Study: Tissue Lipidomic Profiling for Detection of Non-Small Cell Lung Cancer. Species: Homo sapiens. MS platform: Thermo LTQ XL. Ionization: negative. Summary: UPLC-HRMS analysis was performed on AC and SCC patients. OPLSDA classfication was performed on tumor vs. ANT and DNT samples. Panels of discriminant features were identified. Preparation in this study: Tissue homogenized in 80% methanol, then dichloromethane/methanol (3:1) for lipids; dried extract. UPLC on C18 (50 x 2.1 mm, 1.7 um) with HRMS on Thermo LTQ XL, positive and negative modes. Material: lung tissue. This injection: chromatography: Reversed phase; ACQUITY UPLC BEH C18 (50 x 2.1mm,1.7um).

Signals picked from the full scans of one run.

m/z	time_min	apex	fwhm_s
456.1294	2.21	1.0e5	6
136.9981	2.21	9.5e4	31
115.0194	2.21	8.7e4	18
470.1265	2.21	7.2e4	11
219.0670	2.21	6.7e4	33
114.9885	2.21	6.6e4	186
537.4162	2.21	6.6e4	7
151.0502	2.21	6.5e4	190
206.0714	2.21	6.2e4	19
179.8593	2.21	6.0e4	25
491.3742	2.21	5.8e4	8
307.0669	2.21	5.6e4	24
238.0366	2.21	5.2e4	39
169.0861	2.21	4.9e4	69
462.3263	2.25	2.3e5	10
301.0850	2.25	2.3e5	19
743.3664	2.25	1.7e5	7
178.8581	2.25	1.1e5	20
100.9322	2.25	8.8e4	16
457.1280	2.25	8.8e4	6
130.0497	2.25	8.6e4	84
176.8581	2.25	7.7e4	23
138.0297	2.25	7.3e4	44
1008.9248	2.25	7.2e4	8
192.0306	2.25	5.7e4	128
206.8501	2.25	5.4e4	19
358.9520	2.25	5.3e4	18
237.0778	2.25	5.2e4	46
175.0140	2.25	5.0e4	59
300.0886	2.27	7.5e4	27
116.0340	2.27	7.0e4	190
232.0623	2.27	6.6e4	12
505.3360	2.29	5.0e5	10
176.0456	2.29	1.6e5	119
234.0780	2.29	6.1e4	88
124.0027	2.29	5.8e4	27
182.8558	2.29	5.4e4	17
177.0185	2.29	4.9e4	7
468.3034	2.31	6.6e4	10
136.0028	2.31	6.2e4	30
